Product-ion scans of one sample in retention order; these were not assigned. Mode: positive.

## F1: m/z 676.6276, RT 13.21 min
564.267  20, 563.255  93, 550.304  8, 549.253  49, 464.255  8, 463.259  34, 449.191  12, 354.219  9, 351.174  12, 350.191  47, 337.139  18, 336.162  100, 232.151  6, 218.097  10

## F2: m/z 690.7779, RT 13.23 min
578.275  15, 577.250  58, 564.263  30, 563.284  100, 477.298  15, 464.300  7, 463.257  33, 368.209  10, 352.114  6, 351.180  21, 350.175  93, 337.177  7, 336.166  49, 232.176  18

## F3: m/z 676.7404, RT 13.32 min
564.283  15, 563.259  100, 550.259  16, 549.260  46, 464.245  7, 463.240  31, 449.234  15, 354.157  7, 351.173  10, 350.186  47, 337.156  15, 336.140  78, 232.135  11, 218.118  14

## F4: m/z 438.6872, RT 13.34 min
422.344  18, 421.260  10, 420.358  15, 419.324  6, 407.335  3, 392.353  4, 381.373  4, 380.363  3, 366.375  4, 338.333  4, 324.312  6, 313.195  4, 297.338  22, 296.330  100

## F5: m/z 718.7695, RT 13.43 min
593.320  3, 592.268  25, 591.313  100, 492.289  4, 491.283  17, 477.247  7, 382.170  6, 368.151  4, 365.220  13, 364.196  78, 351.229  5, 350.163  34, 246.107  6, 232.150  7

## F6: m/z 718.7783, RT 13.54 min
662.435  8, 661.342  12, 593.395  7, 592.332  25, 591.304  100, 492.305  7, 491.241  17, 477.284  8, 382.201  8, 365.177  12, 364.215  71, 350.165  36, 246.146  6, 232.050  7

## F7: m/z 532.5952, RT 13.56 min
516.451  9, 515.480  36, 514.496  100, 496.494  4, 296.328  24

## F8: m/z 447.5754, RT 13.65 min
430.397  69, 428.525  96, 404.362  8, 393.334  69, 387.239  21, 378.406  15, 378.209  87, 336.385  86, 325.241  12, 315.116  27, 314.084  100, 196.114  20, 182.960  55, 135.146  31

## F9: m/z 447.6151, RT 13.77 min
445.187  25, 438.317  42, 430.457  81, 430.077  22, 429.239  54, 428.314  100, 427.148  17, 425.179  22, 411.444  25, 401.306  36, 393.222  20, 360.383  21, 296.241  29, 294.897  18

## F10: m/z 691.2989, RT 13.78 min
689.480  8, 578.301  8, 577.280  24, 573.399  6, 572.395  25, 571.382  100, 564.242  14, 563.280  54, 477.272  6, 463.227  15, 351.132  6, 350.157  45, 336.121  16, 232.093  6

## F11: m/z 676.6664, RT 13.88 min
565.246  6, 564.304  18, 563.282  100, 550.261  14, 549.247  49, 464.201  10, 463.232  24, 449.259  21, 354.164  19, 351.121  7, 350.153  52, 337.156  18, 336.164  94, 218.117  8

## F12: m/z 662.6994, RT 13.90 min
642.485  3, 551.313  7, 550.255  26, 549.267  100, 543.228  3, 450.235  6, 449.240  30, 380.363  5, 354.152  9, 338.114  4, 337.130  17, 336.131  81, 236.042  3, 218.091  12

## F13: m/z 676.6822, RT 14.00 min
564.279  25, 563.283  97, 550.238  11, 549.252  38, 463.239  28, 449.197  14, 368.137  6, 354.149  10, 351.181  11, 350.176  55, 337.157  17, 336.149  100, 232.066  7, 218.151  15

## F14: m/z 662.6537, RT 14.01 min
551.259  6, 550.234  25, 549.244  100, 543.435  3, 450.271  7, 449.297  24, 354.200  9, 337.152  21, 336.155  94, 218.072  13, 196.087  3

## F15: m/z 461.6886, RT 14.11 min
445.391  100, 444.505  52, 443.451  35, 443.305  43, 425.459  59, 419.305  68, 417.240  32, 402.275  42, 379.429  35, 351.252  38, 332.209  36, 296.147  45, 227.053  34, 166.072  40

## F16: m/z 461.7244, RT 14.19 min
447.772  33, 445.256  80, 444.465  44, 443.386  49, 443.151  34, 442.401  100, 433.319  35, 416.512  80, 414.351  36, 391.210  33, 347.303  36, 329.316  44, 311.187  48, 230.147  33

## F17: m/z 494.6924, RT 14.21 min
478.338  5, 476.368  5, 451.225  5, 423.424  7, 422.420  24, 420.368  6, 381.419  5, 380.305  9, 366.269  5, 350.346  6, 324.287  10, 297.269  17, 296.301  100, 270.299  7

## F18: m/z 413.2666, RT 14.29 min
395.335  27, 394.351  100, 393.306  98, 375.271  5, 352.285  6, 335.290  6, 314.348  12, 309.266  5, 301.083  24, 297.329  12, 296.361  48, 269.210  14, 268.172  8, 267.181  9

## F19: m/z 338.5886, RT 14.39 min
322.312  21, 321.294  100, 304.283  24, 303.289  100, 282.280  8, 226.173  8, 219.163  7, 177.174  10, 163.150  16, 149.192  14, 135.164  8, 123.141  7, 121.148  7, 111.102  8

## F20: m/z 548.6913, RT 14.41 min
532.578  11, 531.566  26, 530.573  62, 297.345  21, 296.331  100, 253.258  3, 252.266  10

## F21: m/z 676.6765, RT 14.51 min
564.265  26, 563.311  100, 550.208  8, 549.256  47, 464.271  5, 463.219  29, 449.242  15, 354.132  9, 351.199  9, 350.181  43, 337.152  18, 336.168  81, 232.115  6, 218.086  12

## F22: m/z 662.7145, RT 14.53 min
551.281  5, 550.229  26, 549.260  100, 450.208  6, 449.225  33, 366.369  4, 354.153  9, 337.147  15, 336.152  79, 236.201  5, 218.070  13, 196.136  3

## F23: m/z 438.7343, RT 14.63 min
421.408  14, 420.367  58, 410.360  3, 402.391  4, 393.298  17, 392.346  72, 374.350  4, 364.297  4, 352.255  4, 322.304  4, 314.332  17, 296.335  100, 159.998  5

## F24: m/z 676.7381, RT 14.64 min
565.267  7, 564.251  25, 563.268  100, 550.227  13, 549.256  60, 463.237  36, 449.293  15, 354.156  7, 351.186  12, 350.173  61, 337.202  21, 336.166  95, 232.179  8, 218.121  9

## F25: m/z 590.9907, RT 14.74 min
574.442  3, 573.566  13, 572.560  30, 562.658  7, 546.594  6, 338.355  38, 313.294  23, 312.318  100, 310.345  5, 296.302  12, 294.325  24

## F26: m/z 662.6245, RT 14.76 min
551.219  4, 550.224  20, 549.281  100, 450.271  6, 449.233  27, 354.139  12, 338.161  4, 337.154  13, 336.140  87, 236.083  6, 218.083  13

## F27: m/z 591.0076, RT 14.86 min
589.347  9, 573.601  22, 572.661  42, 571.535  5, 563.611  5, 520.510  5, 339.326  10, 338.349  47, 313.320  30, 312.311  100, 297.283  9, 296.325  21, 295.283  10, 294.299  32

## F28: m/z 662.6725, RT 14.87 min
646.610  3, 551.239  6, 550.255  33, 549.264  99, 543.346  4, 450.211  7, 449.210  35, 354.162  12, 338.157  3, 337.160  19, 336.166  100, 218.077  12

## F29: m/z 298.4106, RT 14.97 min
296.210  39, 281.154  26, 279.109  65, 278.305  28, 268.897  13, 259.147  20, 253.031  38, 251.199  100, 235.209  17, 226.092  13, 199.901  37, 186.897  22, 183.959  17, 168.116  20

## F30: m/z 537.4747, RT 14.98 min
520.324  7, 519.355  10, 518.461  13, 504.389  14, 497.233  13, 491.352  8, 478.406  5, 441.172  6, 310.239  5, 296.312  72, 256.107  14, 255.127  100, 213.131  9, 197.068  13

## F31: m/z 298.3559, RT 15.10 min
280.053  44, 261.272  40, 257.022  34, 253.082  13, 251.992  100, 251.146  17, 241.019  4, 240.209  20, 219.115  33, 198.959  17, 127.085  36, 125.145  13, 100.084  39

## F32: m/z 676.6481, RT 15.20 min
564.270  29, 563.282  100, 550.224  10, 549.251  45, 463.227  33, 449.242  12, 368.182  7, 354.196  9, 351.169  14, 350.170  49, 337.148  15, 336.159  86, 232.094  9, 218.094  13

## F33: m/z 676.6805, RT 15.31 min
564.275  20, 563.280  100, 550.253  11, 549.255  44, 463.222  32, 450.202  5, 449.209  17, 354.172  8, 351.161  10, 350.170  44, 337.114  12, 336.127  88, 232.163  8, 218.137  9

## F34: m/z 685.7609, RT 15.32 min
669.270  5, 668.452  6, 668.283  17, 641.279  31, 640.304  100, 561.467  6, 560.458  11, 527.165  8, 515.256  7, 452.399  5, 427.319  8, 321.272  3, 214.116  4, 196.120  13

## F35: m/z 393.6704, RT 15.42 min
375.309  5, 335.251  15, 309.216  4, 291.162  4, 283.176  5, 270.151  4, 269.159  37, 268.164  100, 267.168  26, 253.165  4, 251.206  7, 211.160  8, 199.140  7, 173.107  4

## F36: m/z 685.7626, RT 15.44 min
668.328  22, 650.491  6, 648.493  6, 642.254  12, 641.283  43, 640.303  100, 624.382  6, 527.363  13, 515.427  9, 493.298  5, 407.272  6, 389.241  5, 214.175  9, 196.088  27

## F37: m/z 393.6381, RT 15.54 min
375.302  8, 335.239  13, 309.236  5, 291.225  6, 270.171  6, 269.152  39, 268.181  100, 267.131  21, 253.177  4, 251.150  9, 227.114  6, 225.065  4, 211.126  12, 199.148  7

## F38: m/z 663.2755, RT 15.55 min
646.691  9, 608.312  10, 607.328  40, 552.256  21, 551.247  45, 550.299  26, 549.274  100, 495.265  17, 450.238  7, 449.232  30, 354.191  12, 337.159  12, 336.178  74, 218.095  9

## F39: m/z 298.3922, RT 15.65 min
282.309  28, 280.147  25, 278.145  32, 270.304  35, 254.274  25, 254.105  34, 251.928  41, 251.075  100, 237.959  38, 229.147  23, 224.084  46, 208.053  34, 156.084  24, 100.984  35

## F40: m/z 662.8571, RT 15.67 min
607.305  10, 552.233  7, 551.256  25, 550.272  26, 549.268  100, 496.257  4, 495.247  8, 450.181  6, 449.222  33, 355.177  4, 354.172  10, 337.127  16, 336.138  89, 218.118  14

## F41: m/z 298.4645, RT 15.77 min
279.236  100, 278.029  54, 261.210  17, 252.997  47, 252.208  24, 251.022  11, 235.147  22, 224.083  11, 215.178  21, 180.178  11, 170.147  40, 140.140  11, 139.084  17, 111.053  17

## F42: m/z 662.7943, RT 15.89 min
607.349  8, 552.404  4, 551.261  15, 550.246  17, 549.264  100, 496.238  4, 495.178  6, 450.216  11, 449.265  29, 354.157  10, 338.122  5, 337.158  18, 336.150  76, 218.106  11

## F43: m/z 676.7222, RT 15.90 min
564.276  31, 563.273  99, 550.257  15, 549.286  48, 463.254  35, 449.213  17, 368.232  7, 354.126  9, 351.138  9, 350.166  57, 337.165  18, 336.152  100, 232.119  9, 218.114  11

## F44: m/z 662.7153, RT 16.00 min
607.359  4, 551.293  9, 550.278  26, 549.246  100, 450.269  8, 449.228  35, 354.142  11, 337.161  19, 336.181  89, 236.082  5, 218.116  12

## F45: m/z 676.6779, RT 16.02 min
564.237  21, 563.258  100, 550.283  13, 549.268  57, 463.223  28, 449.198  15, 354.171  14, 352.370  11, 351.147  8, 350.187  52, 337.169  16, 336.184  92, 232.072  9, 218.101  11

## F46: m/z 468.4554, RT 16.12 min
451.342  8, 450.371  9, 437.380  3, 436.367  5, 418.324  3, 394.308  4, 376.372  10, 369.343  24, 368.342  100, 365.367  5, 364.381  20, 350.327  4, 296.338  7

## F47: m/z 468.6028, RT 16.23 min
451.386  13, 450.425  17, 424.423  7, 422.360  10, 421.314  8, 394.360  16, 376.363  9, 369.367  14, 368.374  100, 366.355  8, 364.373  14, 324.313  18, 283.182  8, 239.124  8

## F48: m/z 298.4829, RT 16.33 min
282.280  29, 281.897  67, 279.169  77, 269.178  27, 268.232  29, 254.218  74, 253.080  48, 250.990  26, 239.273  35, 236.209  43, 187.021  100, 134.991  26, 125.051  66, 112.053  24

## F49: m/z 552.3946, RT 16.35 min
535.420  15, 532.449  11, 480.302  10, 382.372  17, 298.084  12, 258.068  18, 257.024  100, 256.075  72, 241.081  14, 230.050  20, 229.060  81, 217.033  14, 213.058  12, 186.097  14

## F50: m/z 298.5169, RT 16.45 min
280.101  32, 279.121  20, 270.178  14, 268.291  44, 253.116  100, 252.084  34, 242.272  37, 225.896  22, 195.990  86, 189.115  19, 173.053  18, 147.022  23, 141.115  13, 119.991  16

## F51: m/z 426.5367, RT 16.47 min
382.358  10, 369.353  22, 368.351  100, 325.340  13, 324.323  66, 323.341  19, 322.383  80

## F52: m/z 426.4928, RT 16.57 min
409.337  19, 408.285  7, 407.344  6, 383.341  5, 382.339  11, 381.371  17, 380.421  16, 369.364  20, 368.355  100, 338.308  7, 325.333  18, 324.314  74, 323.371  29, 322.365  73

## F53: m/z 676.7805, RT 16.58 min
565.248  8, 564.249  25, 563.250  100, 550.263  8, 549.249  47, 463.279  24, 449.240  13, 354.121  7, 351.181  9, 350.157  48, 337.151  16, 336.140  82, 232.073  7, 218.137  9

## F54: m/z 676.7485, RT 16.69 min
564.278  24, 563.258  100, 550.218  11, 549.229  47, 463.249  27, 449.227  14, 368.173  6, 354.164  8, 351.137  9, 350.167  40, 337.132  17, 336.134  85, 232.083  6, 218.108  12

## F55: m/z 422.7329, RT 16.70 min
377.283  3, 351.237  8, 350.321  10, 338.231  7, 337.236  29, 336.243  100, 323.254  4, 322.297  10, 296.245  11, 148.085  11, 134.121  23

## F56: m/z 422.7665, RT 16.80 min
365.250  4, 351.289  6, 350.267  9, 338.302  3, 337.251  29, 336.291  100, 322.225  5, 296.223  5, 148.105  16, 134.133  15

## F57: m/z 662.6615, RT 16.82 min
551.289  13, 550.258  28, 549.256  95, 543.281  3, 450.200  8, 449.243  31, 355.166  4, 354.171  11, 338.161  3, 337.157  12, 336.147  100, 236.145  3, 218.134  13

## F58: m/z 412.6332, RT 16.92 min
395.330  14, 394.385  20, 366.353  15, 364.343  16, 354.300  14, 348.333  9, 336.308  9, 309.341  33, 308.353  100, 306.274  7, 281.268  6, 280.249  23, 238.182  9, 126.102  14

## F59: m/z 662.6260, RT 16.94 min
551.232  6, 550.254  22, 549.253  100, 543.429  5, 450.250  8, 449.225  26, 354.114  10, 337.114  17, 336.148  87, 236.085  5, 218.109  9

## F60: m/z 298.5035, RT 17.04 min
280.005  33, 279.218  100, 254.066  96, 253.139  76, 247.084  27, 238.210  29, 237.210  31, 221.117  21, 217.053  27, 177.115  26, 172.112  26, 158.116  34, 115.024  23, 100.044  59

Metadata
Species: Fungi
Instrument: amaZon X
Preparation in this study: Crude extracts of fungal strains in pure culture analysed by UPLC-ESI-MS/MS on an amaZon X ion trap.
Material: crude extract of pure fungal culture
Setting: root endosphere isolate
Method: UPLC-ESI-MS/MS, amaZon X
Project: Metabolomics-based chemotaxonomy of root endophytic fungi - UPLC-ESI-MS/MS dataset
